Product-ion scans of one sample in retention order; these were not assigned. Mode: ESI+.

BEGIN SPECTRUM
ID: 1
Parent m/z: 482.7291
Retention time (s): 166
110.071: 17%;
130.999: 16%;
132.104: 18%;
144.078: 15%;
159.075: 13%;
306.061: 13%;
407.091: 30%;
408.091: 13%;
468.717: 13%;
482.725: 100%
END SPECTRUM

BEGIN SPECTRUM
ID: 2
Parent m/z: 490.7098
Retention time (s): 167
130.056: 81%;
232.031: 71%;
250.040: 81%;
268.048: 69%;
268.072: 100%;
269.976: 60%;
348.157: 68%;
369.977: 73%;
370.074: 66%;
408.114: 68%
END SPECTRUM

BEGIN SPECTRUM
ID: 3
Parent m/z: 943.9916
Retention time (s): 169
272.083: 9%;
416.026: 9%;
528.065: 7%;
561.743: 7%;
610.912: 7%;
612.103: 8%;
915.840: 9%;
940.026: 9%;
942.469: 14%;
943.990: 100%
END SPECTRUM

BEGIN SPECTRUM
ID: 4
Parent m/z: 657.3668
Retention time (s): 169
195.067: 8%;
275.125: 11%;
293.981: 11%;
375.199: 8%;
377.030: 8%;
484.071: 8%;
490.712: 9%;
502.541: 13%;
553.252: 9%;
657.372: 100%
END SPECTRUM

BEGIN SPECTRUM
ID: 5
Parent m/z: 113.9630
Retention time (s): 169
83.051: 11%;
100.943: 15%;
113.963: 100%
END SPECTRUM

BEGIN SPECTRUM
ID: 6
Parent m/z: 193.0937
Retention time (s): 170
94.065: 26%;
95.067: 11%;
99.006: 14%;
123.986: 10%;
132.043: 30%;
146.059: 100%;
150.058: 22%;
159.983: 10%;
164.069: 12%;
174.055: 28%
END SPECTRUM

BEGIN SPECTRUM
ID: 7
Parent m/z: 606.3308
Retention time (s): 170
86.096: 10%;
157.106: 11%;
159.094: 17%;
195.094: 10%;
225.169: 12%;
252.179: 10%;
264.949: 10%;
407.250: 24%;
484.243: 20%;
606.332: 100%
END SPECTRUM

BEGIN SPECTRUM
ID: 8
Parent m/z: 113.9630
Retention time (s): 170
112.992: 8%;
113.022: 13%;
113.963: 100%;
114.031: 8%;
114.069: 16%;
114.093: 28%
END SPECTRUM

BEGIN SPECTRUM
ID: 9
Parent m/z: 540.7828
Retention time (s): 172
83.021: 18%;
229.921: 22%;
259.046: 23%;
260.982: 18%;
309.113: 19%;
442.492: 20%;
451.490: 43%;
470.019: 19%;
498.481: 21%;
507.491: 100%
END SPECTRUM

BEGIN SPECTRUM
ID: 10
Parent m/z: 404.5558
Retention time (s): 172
86.095: 100%;
87.098: 27%;
132.102: 46%;
159.088: 23%;
174.053: 19%;
210.158: 21%;
228.098: 18%;
235.073: 17%;
242.198: 16%;
379.254: 16%
END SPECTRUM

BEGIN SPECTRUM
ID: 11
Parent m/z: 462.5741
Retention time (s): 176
190.015: 20%;
198.023: 12%;
208.027: 20%;
226.039: 23%;
255.992: 12%;
274.006: 13%;
296.071: 100%;
297.076: 18%;
324.047: 12%;
333.055: 13%
END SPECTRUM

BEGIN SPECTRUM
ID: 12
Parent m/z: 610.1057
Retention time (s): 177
190.017: 4%;
198.022: 4%;
208.027: 3%;
237.984: 3%;
296.070: 48%;
297.074: 9%;
318.052: 100%;
319.056: 12%;
463.076: 5%
END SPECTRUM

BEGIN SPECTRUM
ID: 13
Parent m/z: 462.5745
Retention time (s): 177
134.060: 14%;
190.018: 22%;
208.028: 35%;
226.037: 21%;
237.984: 28%;
255.993: 15%;
274.006: 19%;
296.070: 100%;
297.071: 19%;
333.054: 14%
END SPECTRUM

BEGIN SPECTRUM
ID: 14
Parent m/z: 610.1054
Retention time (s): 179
296.070: 21%;
297.076: 4%;
318.053: 100%;
319.055: 11%
END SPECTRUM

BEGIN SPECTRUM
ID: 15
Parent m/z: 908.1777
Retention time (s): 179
318.050: 100%;
319.050: 30%;
340.034: 16%;
451.105: 10%;
505.097: 10%;
578.025: 9%;
614.105: 13%;
615.113: 9%;
672.049: 9%;
865.013: 13%
END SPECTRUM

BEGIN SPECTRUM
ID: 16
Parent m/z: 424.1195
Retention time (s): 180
174.053: 17%;
175.055: 8%;
198.051: 35%;
209.064: 16%;
227.079: 8%;
269.093: 7%;
364.103: 12%;
406.110: 100%;
407.111: 20%;
424.119: 5%
END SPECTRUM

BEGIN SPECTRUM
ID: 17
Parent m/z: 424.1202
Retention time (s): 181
127.037: 15%;
129.072: 15%;
174.053: 34%;
198.052: 100%;
213.066: 20%;
227.076: 16%;
228.079: 25%;
385.009: 16%;
406.112: 66%;
407.113: 43%
END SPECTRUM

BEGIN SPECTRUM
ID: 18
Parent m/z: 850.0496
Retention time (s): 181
227.922: 10%;
318.056: 11%;
369.000: 10%;
511.735: 15%;
543.956: 10%;
675.983: 18%;
742.920: 9%;
795.013: 10%;
807.996: 100%;
850.042: 14%
END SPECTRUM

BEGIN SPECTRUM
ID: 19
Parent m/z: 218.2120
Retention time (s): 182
133.969: 4%;
135.931: 7%;
137.001: 4%;
145.065: 11%;
169.105: 6%;
177.022: 5%;
178.916: 5%;
200.205: 8%;
203.087: 5%;
218.214: 100%
END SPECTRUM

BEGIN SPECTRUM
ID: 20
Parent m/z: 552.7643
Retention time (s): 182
86.096: 100%;
132.106: 39%;
245.182: 31%;
287.144: 24%;
373.155: 19%;
422.176: 24%;
507.507: 36%;
526.993: 24%;
527.503: 44%;
551.235: 34%
END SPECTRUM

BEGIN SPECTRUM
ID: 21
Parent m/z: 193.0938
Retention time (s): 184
119.085: 31%;
122.022: 27%;
127.041: 40%;
132.005: 35%;
135.040: 98%;
150.987: 36%;
168.950: 33%;
170.971: 21%;
177.046: 37%;
193.092: 100%
END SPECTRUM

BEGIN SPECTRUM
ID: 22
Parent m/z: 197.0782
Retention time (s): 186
97.061: 6%;
106.996: 9%;
111.085: 7%;
112.073: 6%;
118.920: 6%;
139.069: 8%;
156.977: 7%;
158.002: 12%;
163.115: 7%;
197.079: 100%
END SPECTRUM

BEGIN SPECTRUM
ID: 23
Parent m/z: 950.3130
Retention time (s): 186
167.035: 16%;
197.043: 12%;
207.065: 31%;
256.082: 14%;
274.093: 100%;
275.125: 18%;
292.103: 66%;
303.124: 20%;
321.135: 57%;
321.177: 8%
END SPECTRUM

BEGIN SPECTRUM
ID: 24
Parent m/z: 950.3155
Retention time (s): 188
167.039: 9%;
172.065: 6%;
207.065: 21%;
256.082: 14%;
274.092: 63%;
292.104: 100%;
303.119: 15%;
321.134: 48%;
322.139: 7%;
454.155: 20%
END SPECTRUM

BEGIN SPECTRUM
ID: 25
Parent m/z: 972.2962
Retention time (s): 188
130.066: 24%;
193.099: 29%;
303.121: 25%;
314.088: 62%;
343.114: 81%;
344.118: 27%;
361.073: 42%;
652.176: 100%;
789.852: 26%;
972.305: 81%
END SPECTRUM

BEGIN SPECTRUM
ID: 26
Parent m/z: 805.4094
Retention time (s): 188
159.093: 53%;
170.060: 27%;
173.129: 50%;
198.088: 17%;
316.134: 28%;
368.123: 17%;
439.159: 17%;
484.865: 18%;
598.557: 18%;
805.397: 100%
END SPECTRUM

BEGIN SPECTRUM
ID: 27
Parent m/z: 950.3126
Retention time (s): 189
167.030: 22%;
179.033: 22%;
197.046: 20%;
215.054: 21%;
274.092: 60%;
275.114: 16%;
292.103: 100%;
293.105: 24%;
303.126: 11%;
321.130: 52%
END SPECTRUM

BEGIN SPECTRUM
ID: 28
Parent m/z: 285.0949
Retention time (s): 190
165.057: 8%;
174.027: 10%;
174.965: 10%;
177.981: 9%;
184.967: 9%;
213.082: 11%;
214.088: 8%;
227.127: 13%;
275.257: 9%;
285.094: 100%
END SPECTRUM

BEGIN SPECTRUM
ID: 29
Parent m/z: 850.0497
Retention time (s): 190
86.093: 22%;
289.946: 18%;
365.971: 14%;
464.180: 15%;
464.500: 17%;
659.062: 16%;
741.209: 15%;
774.561: 17%;
808.005: 100%;
809.004: 40%
END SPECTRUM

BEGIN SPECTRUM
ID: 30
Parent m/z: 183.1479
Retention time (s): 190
84.943: 15%;
97.973: 17%;
113.963: 22%;
114.960: 27%;
141.958: 100%;
143.088: 19%;
151.016: 25%;
156.139: 57%;
159.970: 69%;
177.979: 15%
END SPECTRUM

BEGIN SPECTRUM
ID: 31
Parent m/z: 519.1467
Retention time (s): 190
79.016: 20%;
230.048: 20%;
343.111: 93%;
344.120: 60%;
452.055: 18%;
490.117: 22%;
498.495: 43%;
499.001: 19%;
507.497: 77%;
519.148: 100%
END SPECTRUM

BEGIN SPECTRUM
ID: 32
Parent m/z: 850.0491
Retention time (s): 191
83.020: 12%;
426.910: 12%;
443.997: 13%;
451.061: 13%;
456.961: 13%;
675.984: 13%;
677.013: 13%;
807.999: 100%;
840.398: 15%;
843.787: 13%
END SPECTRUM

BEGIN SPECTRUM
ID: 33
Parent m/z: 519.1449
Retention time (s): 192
250.921: 18%;
343.120: 100%;
345.063: 17%;
353.113: 17%;
368.961: 17%;
394.991: 17%;
498.486: 30%;
507.509: 25%;
507.998: 33%;
519.141: 80%
END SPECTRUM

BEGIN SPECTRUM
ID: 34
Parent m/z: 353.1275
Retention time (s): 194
84.081: 26%;
291.121: 25%;
304.145: 100%;
304.672: 22%;
306.903: 19%;
323.099: 34%;
332.126: 32%;
334.030: 20%;
349.154: 30%;
351.179: 18%
END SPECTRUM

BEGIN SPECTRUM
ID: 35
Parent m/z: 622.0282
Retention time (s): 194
181.949: 3%;
206.966: 3%;
247.923: 3%;
287.951: 3%;
331.953: 3%;
413.960: 3%;
455.983: 3%;
477.994: 5%;
540.004: 10%;
622.030: 100%
END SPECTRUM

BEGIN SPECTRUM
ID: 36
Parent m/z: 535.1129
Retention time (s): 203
229.042: 24%;
233.002: 20%;
235.062: 19%;
269.033: 36%;
282.010: 18%;
333.103: 19%;
351.117: 23%;
359.369: 20%;
377.088: 100%;
395.112: 49%
END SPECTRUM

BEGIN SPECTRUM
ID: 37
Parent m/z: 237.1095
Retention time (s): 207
136.056: 15%;
139.043: 19%;
140.969: 19%;
151.976: 11%;
177.085: 22%;
185.049: 17%;
197.978: 11%;
215.065: 12%;
220.131: 13%;
237.112: 100%
END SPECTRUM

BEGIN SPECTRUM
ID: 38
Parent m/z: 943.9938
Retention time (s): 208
206.119: 12%;
207.074: 16%;
363.184: 12%;
377.981: 13%;
522.158: 13%;
599.306: 13%;
680.941: 12%;
911.649: 13%;
941.210: 13%;
943.991: 100%
END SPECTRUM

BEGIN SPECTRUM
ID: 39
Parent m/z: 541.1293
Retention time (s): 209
95.011: 20%;
175.118: 15%;
229.043: 47%;
273.027: 14%;
339.983: 20%;
365.093: 100%;
498.490: 26%;
507.501: 39%;
519.015: 15%;
541.123: 20%
END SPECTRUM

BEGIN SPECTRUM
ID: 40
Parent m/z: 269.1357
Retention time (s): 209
123.082: 11%;
130.089: 11%;
158.931: 11%;
165.094: 11%;
177.029: 11%;
188.877: 12%;
193.002: 14%;
193.125: 13%;
211.029: 11%;
269.138: 100%
END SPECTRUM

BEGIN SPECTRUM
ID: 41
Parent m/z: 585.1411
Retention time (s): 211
171.041: 13%;
193.073: 17%;
234.988: 10%;
283.937: 9%;
391.095: 17%;
409.069: 16%;
409.112: 100%;
410.111: 30%;
538.015: 6%;
585.144: 12%
END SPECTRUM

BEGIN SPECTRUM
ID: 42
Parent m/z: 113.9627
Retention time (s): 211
90.947: 6%;
113.963: 100%
END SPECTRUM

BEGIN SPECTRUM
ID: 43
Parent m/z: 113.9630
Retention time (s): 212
90.948: 21%;
112.024: 9%;
113.963: 100%
END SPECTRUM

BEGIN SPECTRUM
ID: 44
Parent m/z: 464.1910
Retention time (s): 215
115.049: 4%;
137.060: 14%;
161.058: 4%;
175.076: 12%;
203.070: 77%;
204.072: 9%;
288.158: 100%;
289.162: 15%;
424.332: 4%;
464.193: 63%
END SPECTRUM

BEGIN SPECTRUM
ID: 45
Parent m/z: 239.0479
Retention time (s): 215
123.079: 4%;
131.061: 7%;
141.000: 7%;
144.043: 22%;
159.066: 12%;
161.017: 7%;
173.070: 6%;
179.019: 9%;
209.074: 5%;
239.047: 100%
END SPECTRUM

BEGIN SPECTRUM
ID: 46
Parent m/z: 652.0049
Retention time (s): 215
205.053: 17%;
232.870: 19%;
283.242: 19%;
471.104: 18%;
563.917: 18%;
589.970: 44%;
615.991: 17%;
623.030: 17%;
649.286: 23%;
652.010: 100%
END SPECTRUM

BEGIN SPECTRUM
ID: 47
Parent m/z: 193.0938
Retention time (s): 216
83.044: 12%;
135.043: 63%;
143.007: 12%;
147.079: 17%;
153.029: 21%;
164.984: 26%;
165.126: 11%;
168.988: 13%;
187.007: 15%;
193.094: 100%
END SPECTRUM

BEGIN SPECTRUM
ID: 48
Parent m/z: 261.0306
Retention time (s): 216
105.957: 11%;
110.978: 12%;
156.968: 12%;
200.997: 10%;
202.099: 10%;
204.073: 12%;
219.062: 13%;
245.214: 12%;
259.123: 11%;
261.032: 100%
END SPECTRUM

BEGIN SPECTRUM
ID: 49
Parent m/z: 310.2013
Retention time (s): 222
81.072: 3%;
85.027: 36%;
86.030: 5%;
93.069: 4%;
144.103: 6%;
239.056: 4%;
251.132: 7%;
252.138: 4%;
291.135: 4%;
310.204: 100%
END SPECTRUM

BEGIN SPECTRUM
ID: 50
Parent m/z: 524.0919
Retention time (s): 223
246.925: 84%;
247.076: 4%;
247.924: 4%;
250.065: 12%;
264.075: 5%;
435.011: 5%;
453.024: 6%;
454.021: 4%;
498.499: 9%;
524.090: 100%
END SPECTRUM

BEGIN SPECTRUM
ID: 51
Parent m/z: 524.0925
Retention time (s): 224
171.081: 3%;
246.924: 44%;
247.930: 3%;
250.060: 6%;
272.941: 2%;
435.008: 6%;
436.005: 2%;
453.017: 9%;
454.020: 3%;
524.093: 100%
END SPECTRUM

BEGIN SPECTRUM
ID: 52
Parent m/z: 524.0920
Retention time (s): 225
246.926: 42%;
250.061: 9%;
276.079: 4%;
290.087: 5%;
435.010: 8%;
453.021: 12%;
455.031: 3%;
498.480: 6%;
507.504: 12%;
524.094: 100%
END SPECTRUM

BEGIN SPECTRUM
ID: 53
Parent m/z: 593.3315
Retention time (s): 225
104.106: 24%;
164.067: 19%;
270.136: 18%;
285.157: 22%;
343.166: 93%;
344.171: 100%;
468.252: 27%;
538.145: 16%;
591.320: 22%;
593.336: 76%
END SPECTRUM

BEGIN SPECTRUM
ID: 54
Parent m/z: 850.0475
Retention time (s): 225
232.926: 15%;
297.930: 14%;
354.051: 14%;
563.961: 30%;
675.997: 13%;
764.168: 13%;
808.007: 100%;
809.011: 20%;
816.430: 16%;
850.044: 42%
END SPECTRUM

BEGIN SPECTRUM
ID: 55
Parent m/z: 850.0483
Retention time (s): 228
159.084: 8%;
187.012: 8%;
256.120: 8%;
300.146: 8%;
310.196: 8%;
340.932: 9%;
675.968: 9%;
808.002: 100%;
809.007: 14%;
850.055: 14%
END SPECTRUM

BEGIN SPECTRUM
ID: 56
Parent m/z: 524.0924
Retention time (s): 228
246.923: 60%;
249.055: 11%;
264.080: 18%;
348.218: 15%;
390.981: 9%;
453.017: 14%;
462.053: 51%;
463.061: 10%;
498.491: 8%;
524.093: 100%
END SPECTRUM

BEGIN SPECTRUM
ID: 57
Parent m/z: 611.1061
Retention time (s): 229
141.035: 13%;
203.061: 17%;
223.113: 13%;
246.925: 69%;
301.128: 12%;
330.978: 16%;
378.974: 13%;
401.074: 16%;
476.774: 13%;
611.112: 100%
END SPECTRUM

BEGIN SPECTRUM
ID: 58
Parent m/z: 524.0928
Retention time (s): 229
246.927: 40%;
250.059: 5%;
264.076: 17%;
382.217: 5%;
390.980: 14%;
453.012: 6%;
462.061: 32%;
463.054: 6%;
507.492: 20%;
524.093: 100%
END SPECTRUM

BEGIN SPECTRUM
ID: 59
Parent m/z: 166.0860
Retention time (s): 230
84.960: 9%;
109.028: 10%;
121.098: 8%;
122.061: 10%;
124.087: 9%;
124.967: 8%;
125.984: 21%;
143.056: 12%;
151.062: 15%;
166.089: 100%
END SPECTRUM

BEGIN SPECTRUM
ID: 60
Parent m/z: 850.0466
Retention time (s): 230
84.082: 13%;
210.919: 9%;
271.928: 9%;
563.975: 12%;
675.968: 9%;
789.365: 15%;
807.943: 10%;
807.997: 100%;
847.200: 10%;
850.040: 34%
END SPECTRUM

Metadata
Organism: Homo sapiens
MS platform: maXis 4G
Study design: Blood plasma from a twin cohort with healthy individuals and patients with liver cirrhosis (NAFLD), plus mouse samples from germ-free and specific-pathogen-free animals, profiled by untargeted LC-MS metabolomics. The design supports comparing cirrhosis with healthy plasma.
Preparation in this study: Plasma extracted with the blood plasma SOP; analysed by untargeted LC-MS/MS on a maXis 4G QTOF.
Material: blood plasma
Clinical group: liver cirrhosis
Data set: Nobel twin study blood plasma
Repository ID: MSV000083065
